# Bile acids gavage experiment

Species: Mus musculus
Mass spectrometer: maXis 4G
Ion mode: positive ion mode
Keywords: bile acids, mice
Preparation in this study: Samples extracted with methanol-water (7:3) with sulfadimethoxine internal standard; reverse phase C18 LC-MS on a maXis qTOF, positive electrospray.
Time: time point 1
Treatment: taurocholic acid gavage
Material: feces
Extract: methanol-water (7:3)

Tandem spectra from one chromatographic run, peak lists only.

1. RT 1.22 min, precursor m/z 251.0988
STRONG, over 15%: m/z 234.950
WEAK, up to 15%: m/z 125.061 134.060 144.089 160.083 175.090 181.922 189.142 198.919 198.935 212.967 216.940 235.954

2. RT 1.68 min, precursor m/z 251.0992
STRONG, over 15%: m/z 198.932 234.951
WEAK, up to 15%: m/z 82.056 91.059 108.082 110.100 128.986 130.934 138.053 148.048 158.938 162.093 167.000 168.926 172.977 174.986 180.924 182.048 190.086 190.119 200.033 201.947 212.981 216.900 216.938 217.929 234.012

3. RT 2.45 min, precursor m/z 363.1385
STRONG, over 15%: m/z 86.043 113.076 150.059 176.071 231.072 233.091 260.102 278.111 304.093
WEAK, up to 15%: m/z 102.059 109.033 110.078 111.063 117.056 120.088 130.068 137.073 141.073 143.085 148.039 149.087 156.051 158.095 164.036 168.083 181.053 203.078 205.095 227.116 230.119 232.110 241.061 254.027 261.106 276.091 320.191

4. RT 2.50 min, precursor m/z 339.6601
STRONG, over 15%: m/z 110.076 156.077 162.058 187.111
WEAK, up to 15%: m/z 84.053 98.102 100.093 116.074 123.107 128.078 129.108 130.076 136.078 138.057 139.073 141.008 147.046 151.097 163.060 181.065 193.083 197.123 204.130 210.089 211.091 217.040 232.111 235.008 239.021 239.050 239.123 261.078 267.073 296.202 297.176 320.157

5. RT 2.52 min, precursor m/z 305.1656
STRONG, over 15%: m/z 84.088 137.112 221.164 262.189 264.203
WEAK, up to 15%: m/z 86.102 91.058 94.037 96.073 110.069 113.071 119.052 132.997 134.063 136.103 142.002 142.072 145.083 148.078 149.109 150.110 158.083 162.057 163.123 170.064 173.105 177.142 199.037 202.102 205.166 214.153 220.179 222.192 245.895 263.902 266.187

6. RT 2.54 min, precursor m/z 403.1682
STRONG, over 15%: m/z 134.099 197.128
WEAK, up to 15%: m/z 80.056 82.071 84.085 84.964 91.060 117.078 119.054 121.091 128.075 135.105 153.058 158.095 159.096 160.999 161.049 162.059 171.983 178.055 191.121 204.037 220.148 221.089 228.084 231.105 240.087 242.117 243.122 253.048 254.104 256.159 258.170 290.137 314.888 321.003

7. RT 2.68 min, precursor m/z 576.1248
STRONG, over 15%: m/z 210.043 228.054 236.022 254.032 272.043 345.109 397.067 415.080
WEAK, up to 15%: m/z 105.037 110.076 174.029 180.065 192.032 197.131 201.128 218.012 225.033 229.057 230.050 255.036 259.063 271.098 273.049 277.049 296.055 304.131 327.103 346.106 353.070 358.057 371.081 398.077 416.080 417.077 453.019 478.225

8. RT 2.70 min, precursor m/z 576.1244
STRONG, over 15%: m/z 210.042 228.056 236.025 254.033 397.068 415.079
WEAK, up to 15%: m/z 84.086 101.075 105.038 110.076 112.088 127.090 136.063 136.077 174.026 175.027 175.122 178.087 186.081 192.034 211.047 211.132 216.135 218.013 228.134 255.035 272.043 273.043 327.105 328.099 345.107 346.122 354.083 371.091 398.075 416.095

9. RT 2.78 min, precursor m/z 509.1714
STRONG, over 15%: m/z 130.068 170.063 182.094 186.097 210.093 214.085 283.102
WEAK, up to 15%: m/z 136.081 144.085 145.052 168.080 171.067 178.067 180.068 182.068 183.077 185.097 195.090 196.074 197.086 212.105 215.092 220.072 228.066 232.167 233.037 238.082 241.102 244.092 248.072 256.098 268.056 269.104 339.099 396.134 400.140

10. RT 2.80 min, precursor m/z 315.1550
STRONG, over 15%: m/z 134.099
WEAK, up to 15%: m/z 84.087 100.080 110.075 112.116 116.073 135.104 136.084 141.068 150.059 152.075 156.082 162.028 162.057 165.101 170.054 177.103 178.059 178.087 180.089 183.040 190.099 199.143 200.129 210.043 216.106 235.117 245.100 247.130 248.100 253.135 263.112 269.127 297.148 304.113 313.168

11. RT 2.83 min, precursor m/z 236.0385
STRONG, over 15%: m/z 144.046 162.057
WEAK, up to 15%: m/z 91.061 106.064 116.053 118.070 119.052 122.062 134.064 146.063 147.045 162.006 163.059 164.072 174.026 179.118 184.008 187.977 189.143 200.004 202.018 208.030 208.058 210.044 215.020 215.979 218.014 220.024 221.013 222.023 223.030 224.028 226.041 228.022 228.053 233.986

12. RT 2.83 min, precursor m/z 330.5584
STRONG, over 15%: m/z 162.057 208.060 282.028 300.038
WEAK, up to 15%: m/z 129.104 134.063 144.048 163.060 164.072 200.003 201.096 202.016 208.023 209.065 214.049 218.011 220.030 228.013 228.057 231.074 236.026 238.039 239.026 243.132 246.007 254.033 256.048 257.051 264.018 283.033 284.032 301.042 316.124

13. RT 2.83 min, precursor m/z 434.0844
STRONG, over 15%: m/z 162.057 208.061 230.042 282.028
WEAK, up to 15%: m/z 86.102 163.055 190.054 209.064 210.064 227.081 231.047 244.167 245.044 246.009 248.049 256.049 264.016 283.031 300.036 301.043 427.078

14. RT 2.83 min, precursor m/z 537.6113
STRONG, over 15%: m/z 208.061 453.058 471.069
WEAK, up to 15%: m/z 156.075 162.058 163.058 173.092 209.063 210.064 215.139 236.042 244.166 246.011 264.015 282.028 283.029 294.222 300.044 327.142 331.063 331.129 332.102 411.069 427.077 440.258 454.059 455.067 456.249 472.072 473.071 489.085

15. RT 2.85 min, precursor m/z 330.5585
STRONG, over 15%: m/z 162.057 256.049 282.027
WEAK, up to 15%: m/z 134.061 144.047 148.041 163.060 190.050 192.033 200.003 202.020 208.061 209.064 210.041 220.028 228.054 236.020 238.038 246.007 254.033 257.052 264.017 283.030 284.033 286.020 300.038 301.042 305.045

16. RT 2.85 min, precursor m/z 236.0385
STRONG, over 15%: m/z 162.057
WEAK, up to 15%: m/z 106.069 110.082 116.054 134.062 135.076 136.078 144.045 145.039 146.065 148.039 163.060 164.063 174.024 179.119 184.010 190.050 192.032 200.003 202.020 203.023 208.005 209.989 210.043 211.040 212.015 217.984 218.013 219.966 220.027 221.983 223.993 226.017 228.053 230.034 233.980

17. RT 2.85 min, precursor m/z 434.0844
STRONG, over 15%: m/z 162.057 190.051 208.061 230.042 282.027
WEAK, up to 15%: m/z 163.060 191.054 209.064 231.045 246.007 256.049 264.017 283.030 300.039

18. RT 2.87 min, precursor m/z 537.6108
STRONG, over 15%: m/z 162.057 190.051 208.061 453.059 454.062 471.068
WEAK, up to 15%: m/z 163.061 191.054 209.064 210.065 246.007 282.029 283.029 300.038 439.070 455.061 457.051 472.072 473.073

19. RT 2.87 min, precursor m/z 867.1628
STRONG, over 15%: m/z 453.059 454.062 471.069
WEAK, up to 15%: m/z 208.062 209.063 455.062 457.054 472.071 473.069 494.082 660.108 698.056

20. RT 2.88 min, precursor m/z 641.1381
STRONG, over 15%: m/z 162.057 190.051 208.061 453.057 471.069
WEAK, up to 15%: m/z 163.058 191.054 209.064 210.065 230.042 231.045 331.063 437.083 454.061 455.061 457.054 472.069 473.077

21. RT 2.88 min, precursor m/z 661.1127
STRONG, over 15%: m/z 208.061 282.028 300.039 453.059 454.060 471.072
WEAK, up to 15%: m/z 84.088 130.088 147.107 162.056 163.061 173.088 186.128 190.048 201.123 204.100 209.063 214.130 215.132 238.036 246.009 246.145 247.016 264.017 265.022 283.027 284.032 301.052 305.043 343.180 352.050 373.122 453.887 455.058 457.046 472.067

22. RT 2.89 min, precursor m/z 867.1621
STRONG, over 15%: m/z 453.058 454.060 471.072
WEAK, up to 15%: m/z 116.076 162.058 179.084 186.085 190.050 191.057 192.110 208.060 209.073 213.131 230.042 240.140 282.028 300.033 305.127 310.177 331.122 428.182 430.051 455.060 457.051 472.072 473.081 494.087 518.694 532.277 558.779 566.614 607.716 646.213 660.131 696.046 864.426

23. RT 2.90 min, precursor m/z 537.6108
STRONG, over 15%: m/z 162.057 190.049 208.062 209.066 453.058 454.063 471.068
WEAK, up to 15%: m/z 130.089 136.079 163.056 164.066 168.068 191.054 192.054 200.143 203.085 213.125 249.125 279.114 282.023 284.102 328.088 328.171 329.149 330.098 331.100 332.115 401.678 412.087 439.068 440.081 440.259 457.092 475.293 493.172 495.296

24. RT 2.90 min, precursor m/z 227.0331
STRONG, over 15%: m/z 134.064 162.057 210.044
WEAK, up to 15%: m/z 92.054 116.051 116.075 117.983 135.946 136.040 142.068 144.051 146.999 148.013 152.065 163.059 164.064 166.124 174.022 174.135 174.989 184.007 186.088 191.025 192.031 193.039 201.030 202.020 205.935 208.029 209.068 211.029 218.010 220.026 221.040 224.028 225.029

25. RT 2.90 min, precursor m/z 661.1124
STRONG, over 15%: m/z 162.058 208.062 282.026 453.059 454.062 471.067
WEAK, up to 15%: m/z 101.076 110.075 110.978 128.072 136.082 150.072 158.093 159.089 181.086 185.140 187.147 188.071 190.050 200.134 213.130 216.107 217.091 246.009 260.166 264.014 279.052 283.028 284.030 300.036 301.046 362.203 425.111 455.068 472.061 659.316

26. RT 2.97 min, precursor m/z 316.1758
STRONG, over 15%: m/z 85.034 102.096 110.074 137.061 231.077 259.118 277.130 302.123
WEAK, up to 15%: m/z 81.074 84.090 102.059 109.067 116.072 123.119 130.092 134.064 138.069 144.105 148.118 150.063 150.096 155.067 156.075 159.079 162.056 181.114 185.130 187.110 202.100 206.049 211.098 233.143 254.037 257.100 284.115 316.177

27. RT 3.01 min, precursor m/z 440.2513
STRONG, over 15%: m/z 206.117 245.162 246.114 253.086 282.024 352.151 353.152 369.179 423.225 440.256
WEAK, up to 15%: m/z 107.052 108.059 109.070 112.115 121.033 129.143 130.091 136.080 147.046 162.053 173.081 203.123 204.098 204.125 207.108 227.107 237.122 248.110 254.092 311.092 328.131 351.093 351.168 354.162 370.179 425.229

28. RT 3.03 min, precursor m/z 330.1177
STRONG, over 15%: m/z 105.062 120.084 132.047
WEAK, up to 15%: m/z 97.078 103.056 104.050 110.077 120.052 121.073 130.062 130.089 133.050 134.062 136.081 137.050 141.069 143.082 150.066 156.081 158.070 160.063 161.068 162.034 164.073 168.069 169.076 194.054 212.065 216.112 239.111 244.107 245.111 256.056 270.088 287.115 330.120

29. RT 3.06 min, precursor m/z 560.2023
STRONG, over 15%: m/z 201.055 202.055 214.122 215.138 243.129 250.120 256.060 265.093 291.069 297.118 298.105 323.089 324.095 370.110 422.160 423.164 439.139 439.184 440.192
WEAK, up to 15%: m/z 136.076 186.128 195.066 197.132 223.159 244.059 246.183 250.099 251.150 262.143 266.129 268.129 272.118 311.116 349.142 394.163 531.318

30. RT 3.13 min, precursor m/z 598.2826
STRONG, over 15%: m/z 110.074 156.078 157.083 177.055 267.170
WEAK, up to 15%: m/z 97.033 112.082 115.091 137.063 167.094 178.056 179.086 187.146 201.066 209.087 213.130 215.136 229.064 229.115 238.040 239.112 244.165 268.177 297.157 310.059 311.110 320.161 346.099 351.178 421.111 432.991 443.215 485.770 502.599 538.787 550.760

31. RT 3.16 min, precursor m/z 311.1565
STRONG, over 15%: m/z 108.050 136.042 137.043 146.064 175.121 194.004 238.039
WEAK, up to 15%: m/z 96.053 118.067 120.082 120.982 128.054 135.095 141.026 144.048 145.073 149.065 152.078 162.058 163.060 170.075 177.060 188.056 193.078 194.051 202.018 209.026 230.008 236.000 240.035 248.017 254.035 266.035 268.110 274.031 284.043

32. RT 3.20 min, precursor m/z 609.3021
STRONG, over 15%: m/z 421.069 439.078
WEAK, up to 15%: m/z 141.071 146.062 171.153 174.009 192.066 203.087 213.122 214.048 226.086 242.155 248.028 263.092 266.031 279.128 284.041 313.119 335.046 342.135 389.214 403.155 412.137 414.249 416.159 416.244 417.105 418.126 419.174 420.141 421.160 422.071 440.085 465.231 492.255 494.172

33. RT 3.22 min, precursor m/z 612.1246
STRONG, over 15%: m/z 248.022 266.034 421.072 422.074 439.083
WEAK, up to 15%: m/z 146.064 174.059 192.066 210.126 230.011 231.017 236.022 238.037 240.056 249.025 267.036 268.042 270.029 284.045 285.046 289.049 302.097 403.060 418.158 423.078 425.070 440.083

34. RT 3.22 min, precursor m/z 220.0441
STRONG, over 15%: m/z 128.051 146.063 147.067 202.018
WEAK, up to 15%: m/z 91.057 117.062 118.068 120.954 122.088 123.088 130.065 132.045 133.048 133.107 144.048 147.955 156.016 159.041 161.011 164.072 173.971 174.025 174.056 176.036 176.981 184.011 186.018 189.008 192.032 201.994 204.034 210.044 212.058 217.967 218.032

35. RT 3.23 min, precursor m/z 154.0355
STRONG, over 15%: m/z 102.052 104.054 117.057 128.053 129.061 130.067 132.047 133.055 145.053 146.062
WEAK, up to 15%: m/z 77.042 116.055 118.061 131.071

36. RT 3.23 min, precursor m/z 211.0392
STRONG, over 15%: m/z 128.053 146.063 147.065 184.007
WEAK, up to 15%: m/z 80.886 84.967 97.069 103.057 107.034 117.058 118.070 119.073 128.079 129.052 132.047 147.097 148.068 153.005 158.029 158.984 163.027 163.060 174.992 176.985 181.087 185.010 185.075 186.023 188.033 192.039 194.048 196.026 199.048 202.016 204.033 206.062

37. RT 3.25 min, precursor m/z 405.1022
STRONG, over 15%: m/z 214.049
WEAK, up to 15%: m/z 84.052 94.072 100.026 104.057 110.078 130.069 134.062 135.084 136.079 136.115 138.096 143.088 146.064 178.131 183.073 183.111 186.093 200.078 201.066 203.125 208.058 215.048 229.059 230.023 237.107 238.045 245.047 245.099 246.123 247.102 249.163 266.038 285.046 325.973 379.088

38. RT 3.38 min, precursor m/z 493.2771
STRONG, over 15%: m/z 155.120 229.204 251.070 253.087 265.086 266.090 493.277
WEAK, up to 15%: m/z 100.079 107.054 112.117 119.054 120.086 123.047 129.103 136.080 147.072 149.067 168.073 177.057 178.088 197.125 199.072 204.081 209.141 213.123 230.204 240.189 269.103 298.088 322.138 348.156 380.188 405.192 419.198 450.251 464.259

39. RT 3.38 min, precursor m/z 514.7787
STRONG, over 15%: m/z 84.088 110.077 143.118 157.134 171.114 175.075 175.114 201.124 206.116 217.135 237.160 251.167 261.090 265.156 277.191 278.137 278.194 283.166 294.215 348.227 496.279 497.262 512.266
WEAK, up to 15%: m/z 86.100 136.082 175.092 186.091 211.150 230.039 285.110 286.103 293.146 295.215 349.213 370.163 499.232

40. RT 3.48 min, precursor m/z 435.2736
STRONG, over 15%: m/z 112.080 187.145 225.160 253.154
WEAK, up to 15%: m/z 86.102 116.074 120.083 127.095 130.051 130.089 136.076 142.126 147.118 155.082 166.091 173.133 188.145 201.126 204.134 208.070 215.141 216.066 221.100 226.116 226.162 227.118 231.095 238.119 243.172 260.043 265.141 309.081 311.208 315.148 376.158 435.275
